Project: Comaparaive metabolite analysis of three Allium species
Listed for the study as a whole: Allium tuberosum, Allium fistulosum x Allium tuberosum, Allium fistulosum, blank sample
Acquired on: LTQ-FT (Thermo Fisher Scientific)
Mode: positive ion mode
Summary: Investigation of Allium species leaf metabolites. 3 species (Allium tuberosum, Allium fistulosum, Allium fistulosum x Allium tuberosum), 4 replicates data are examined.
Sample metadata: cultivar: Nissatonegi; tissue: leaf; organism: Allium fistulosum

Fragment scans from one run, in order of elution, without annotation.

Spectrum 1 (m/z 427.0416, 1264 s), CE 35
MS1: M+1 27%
strong (>30%): 411.0013
medium (5-30%): 278.0977 412.0084

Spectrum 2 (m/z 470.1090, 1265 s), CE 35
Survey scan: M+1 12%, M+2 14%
strong (>30%): 348.0980 380.0742
medium (5-30%): 217.1472 219.1408 251.0785 340.8789

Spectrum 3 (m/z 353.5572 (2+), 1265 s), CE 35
strong (>30%): 336.9513 337.9651

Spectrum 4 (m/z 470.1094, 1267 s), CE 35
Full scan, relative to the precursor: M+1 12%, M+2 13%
strong (>30%): 348.1402 380.0793
medium (5-30%): 219.1363 251.0865 340.8645
weak (<5%): 217.1053

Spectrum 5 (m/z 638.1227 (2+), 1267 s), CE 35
strong (>30%): 287.0912 610.8690 664.0316 665.0771
medium (5-30%): 378.0683 448.9090 611.9388 662.9711 949.7805

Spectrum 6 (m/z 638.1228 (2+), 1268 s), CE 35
strong (>30%): 287.1326 610.8874 664.0119 664.9487
medium (5-30%): 378.1089 448.9929 612.0145 663.0722 949.7139

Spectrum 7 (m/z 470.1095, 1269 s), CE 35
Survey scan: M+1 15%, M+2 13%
strong (>30%): 348.1243 380.1180
medium (5-30%): 219.0963 250.9960 340.9257

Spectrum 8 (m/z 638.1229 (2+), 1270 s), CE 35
strong (>30%): 287.0405 610.8363 664.0717 665.0692
medium (5-30%): 288.1406 378.1156 448.8411 611.9225 663.0121 949.8196

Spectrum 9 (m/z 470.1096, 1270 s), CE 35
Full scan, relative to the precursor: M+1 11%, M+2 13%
strong (>30%): 348.0569
medium (5-30%): 219.1484 340.9076 380.1096
weak (<5%): 251.0927

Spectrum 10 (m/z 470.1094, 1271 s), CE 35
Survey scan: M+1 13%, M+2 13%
strong (>30%): 348.1227
medium (5-30%): 219.1474 251.0146 340.8712 380.0705

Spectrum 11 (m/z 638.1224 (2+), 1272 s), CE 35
strong (>30%): 287.1718 610.8187 664.0419 665.0961
medium (5-30%): 378.0958 448.9612 491.1761 611.9056 619.1905 663.1674 949.7197
weak (<5%): 620.0933

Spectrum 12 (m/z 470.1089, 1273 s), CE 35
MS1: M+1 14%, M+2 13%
strong (>30%): 348.1010 380.0429
medium (5-30%): 219.1684 251.0390 340.9609

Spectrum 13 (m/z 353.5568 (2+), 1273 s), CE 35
strong (>30%): 336.9771
medium (5-30%): 337.9825

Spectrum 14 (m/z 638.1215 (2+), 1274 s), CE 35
strong (>30%): 287.0583 491.2158 557.8593 610.9935 619.2517 664.0389 665.0748
medium (5-30%): 332.7045 378.0884 425.0354 427.2463 448.8121 458.1301 475.0785 476.3887 549.0437 554.4930 581.9755 582.6152 591.7837 600.9689 609.0432 610.3804 611.9684 620.2509 663.0978 755.4797 950.8347

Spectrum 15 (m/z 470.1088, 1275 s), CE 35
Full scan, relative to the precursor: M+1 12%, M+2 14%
strong (>30%): 348.0729 380.0998
medium (5-30%): 219.1133 251.1278 340.9451

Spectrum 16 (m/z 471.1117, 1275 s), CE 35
strong (>30%): 349.1078 380.2173 381.1992
medium (5-30%): 219.0853 220.0689 251.0130 252.1353 341.0670 341.9737 348.1405

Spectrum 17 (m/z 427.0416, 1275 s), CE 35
strong (>30%): 410.9744
medium (5-30%): 278.0575 383.0813 394.9846 409.1152 410.0809 412.0505
weak (<5%): 380.2381 396.1812 408.0541 418.0737

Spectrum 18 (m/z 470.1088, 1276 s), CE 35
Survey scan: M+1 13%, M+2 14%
strong (>30%): 348.0692 380.0703
medium (5-30%): 219.1194 251.0698 340.8663

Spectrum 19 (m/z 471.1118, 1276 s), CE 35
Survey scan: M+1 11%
strong (>30%): 341.8298 348.1835 349.1272 380.2173 381.0953
medium (5-30%): 219.1002 220.0775 251.0818 252.1348 340.8966

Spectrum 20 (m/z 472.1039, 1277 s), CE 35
strong (>30%): 348.1336 350.0994 382.1873
medium (5-30%): 219.0701 221.1890 251.0404 253.1425 342.0483 343.0055 349.1669 380.0598 381.2625

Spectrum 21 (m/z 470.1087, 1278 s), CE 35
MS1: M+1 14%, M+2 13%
strong (>30%): 348.1267 380.0844
medium (5-30%): 219.1128 251.0395 340.9501

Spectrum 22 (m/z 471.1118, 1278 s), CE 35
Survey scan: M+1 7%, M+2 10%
strong (>30%): 349.1983 380.0643 381.0462
medium (5-30%): 219.1062 220.1226 251.0218 252.0189 340.9147 341.9677 348.1531

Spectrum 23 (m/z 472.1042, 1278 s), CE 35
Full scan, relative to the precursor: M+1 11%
strong (>30%): 348.1355 350.1375 382.0810
medium (5-30%): 219.1470 250.9575 253.1382 342.1591 342.9630 349.2134 380.1365 381.2627
weak (<5%): 221.0933

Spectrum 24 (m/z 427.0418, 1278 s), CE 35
strong (>30%): 410.9358
medium (5-30%): 278.1598 380.2497 382.9655 409.0657 412.0164
weak (<5%): 395.0324

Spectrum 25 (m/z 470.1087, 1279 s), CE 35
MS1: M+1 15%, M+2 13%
strong (>30%): 348.0963
medium (5-30%): 219.1543 251.0910 340.8885 380.1168

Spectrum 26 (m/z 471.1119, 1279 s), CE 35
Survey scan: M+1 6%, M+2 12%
strong (>30%): 349.0868 381.1407
medium (5-30%): 219.1248 220.1391 251.0948 252.0707 340.8889 341.9386 348.0721 380.1143

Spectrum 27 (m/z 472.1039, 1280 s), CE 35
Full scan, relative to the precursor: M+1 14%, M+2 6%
strong (>30%): 348.1509 350.1242
medium (5-30%): 219.0954 221.1182 253.1092 342.9370 349.2200 380.0771 381.0869 382.0476
weak (<5%): 251.0426

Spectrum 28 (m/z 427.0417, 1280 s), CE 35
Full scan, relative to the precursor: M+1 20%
strong (>30%): 411.0195
medium (5-30%): 278.2105 279.0579 380.2027 382.9050 395.0847 410.3240 411.9143

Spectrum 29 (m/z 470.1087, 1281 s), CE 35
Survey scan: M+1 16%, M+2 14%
strong (>30%): 348.0786
medium (5-30%): 219.1843 380.0691
weak (<5%): 251.1498 341.0022

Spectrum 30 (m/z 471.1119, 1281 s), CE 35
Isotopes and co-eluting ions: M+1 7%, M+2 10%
strong (>30%): 348.1567 349.1812 381.1079
medium (5-30%): 219.1880 220.1650 251.0573 342.0236 380.0805
weak (<5%): 252.1259 340.9106

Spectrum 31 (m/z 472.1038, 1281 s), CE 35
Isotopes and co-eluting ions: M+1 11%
strong (>30%): 348.1155 349.1550 350.1990
medium (5-30%): 219.0753 341.8901 342.9492 380.0900 381.1892 382.1887
weak (<5%): 251.0480

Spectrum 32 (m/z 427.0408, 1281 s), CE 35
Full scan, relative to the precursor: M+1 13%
strong (>30%): 411.0446
medium (5-30%): 278.2020 340.0093 380.1574 383.1188 394.9095 409.0891 410.3873 412.0595

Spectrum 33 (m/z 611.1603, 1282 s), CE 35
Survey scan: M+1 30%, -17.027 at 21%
strong (>30%): 397.2693 398.2906 448.2672 449.2617 578.2337
medium (5-30%): 195.0838 196.1660 236.2156 287.1967 365.2264 366.2980 369.2842 399.2815 436.1663 437.1801 450.2343 579.3173
weak (<5%): 237.1144 367.3776 368.2723 593.2684

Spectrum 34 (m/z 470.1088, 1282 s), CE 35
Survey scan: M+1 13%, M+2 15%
strong (>30%): 348.1191
medium (5-30%): 219.0740 380.1757

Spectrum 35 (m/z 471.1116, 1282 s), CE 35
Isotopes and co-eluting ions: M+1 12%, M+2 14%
strong (>30%): 349.0954
medium (5-30%): 219.1523 341.8562 348.0930 380.2915 381.1634

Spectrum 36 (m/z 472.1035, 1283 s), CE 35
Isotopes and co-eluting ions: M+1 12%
strong (>30%): 348.1462 350.1986
medium (5-30%): 219.1504 342.9263 349.1377 380.0634 381.1866 382.1188
weak (<5%): 251.1103 253.0275

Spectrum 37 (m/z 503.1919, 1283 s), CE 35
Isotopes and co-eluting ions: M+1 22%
strong (>30%): 311.1904 323.2498
medium (5-30%): 161.1359 175.0668 291.1940 341.0319 485.1451

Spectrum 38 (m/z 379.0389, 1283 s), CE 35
strong (>30%): 310.0077 310.9613

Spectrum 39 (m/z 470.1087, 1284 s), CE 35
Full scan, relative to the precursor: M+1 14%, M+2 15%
strong (>30%): 348.1403
medium (5-30%): 219.1512 380.2063
weak (<5%): 340.9405

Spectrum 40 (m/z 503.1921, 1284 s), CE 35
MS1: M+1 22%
strong (>30%): 311.1626 323.0980
medium (5-30%): 161.0068 175.1663 291.1804 341.0837 485.0695
weak (<5%): 179.0306 279.1838

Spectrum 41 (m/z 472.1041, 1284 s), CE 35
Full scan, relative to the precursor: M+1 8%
strong (>30%): 348.1204 350.0995
medium (5-30%): 219.1425 342.9722 349.1534 380.0905 381.0815 382.0674
weak (<5%): 221.1683

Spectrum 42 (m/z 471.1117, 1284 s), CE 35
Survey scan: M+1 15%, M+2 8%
strong (>30%): 348.0538 349.1014
medium (5-30%): 219.1359 341.9206 380.0415 381.0681
weak (<5%): 220.1689 252.1345

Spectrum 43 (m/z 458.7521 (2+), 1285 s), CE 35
strong (>30%): 371.4250 385.3194 769.3649
medium (5-30%): 148.0523 358.2626 362.9578 442.2018 559.2181 583.3539 770.4039 771.4024
weak (<5%): 443.2629

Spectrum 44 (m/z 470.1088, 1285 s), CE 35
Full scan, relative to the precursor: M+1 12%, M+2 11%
strong (>30%): 348.1320
medium (5-30%): 219.1341 380.1350

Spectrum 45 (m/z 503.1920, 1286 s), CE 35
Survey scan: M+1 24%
strong (>30%): 311.1384 323.1466
medium (5-30%): 161.0983 175.1241 291.2108 341.1334 485.1384

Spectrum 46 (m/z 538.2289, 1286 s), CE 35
strong (>30%): 311.1182 340.9172 502.8106
medium (5-30%): 323.2648 358.8740
weak (<5%): 329.1199

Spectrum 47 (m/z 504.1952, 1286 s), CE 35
strong (>30%): 312.1619 323.0613 324.2054
medium (5-30%): 161.1169 291.1390 292.1914 311.1091 341.3651 342.1654 486.0465 489.2014
weak (<5%): 175.1219 472.2421

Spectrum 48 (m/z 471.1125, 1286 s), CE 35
strong (>30%): 348.1812 349.1326
medium (5-30%): 341.9929 380.1436 381.1657
weak (<5%): 219.0962 220.1320 251.0690 252.1585

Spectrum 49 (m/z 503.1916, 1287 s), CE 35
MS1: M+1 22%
strong (>30%): 311.1181 323.1387
medium (5-30%): 161.1044 175.1208 291.2073 341.0148
weak (<5%): 485.1547

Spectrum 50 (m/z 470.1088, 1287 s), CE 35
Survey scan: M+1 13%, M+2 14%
strong (>30%): 348.1056
medium (5-30%): 219.1606 380.1364
weak (<5%): 340.8914

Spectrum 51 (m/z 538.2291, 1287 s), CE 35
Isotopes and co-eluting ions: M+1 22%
strong (>30%): 340.9764 502.8405
medium (5-30%): 311.1475 323.1214 358.9634
weak (<5%): 329.1473
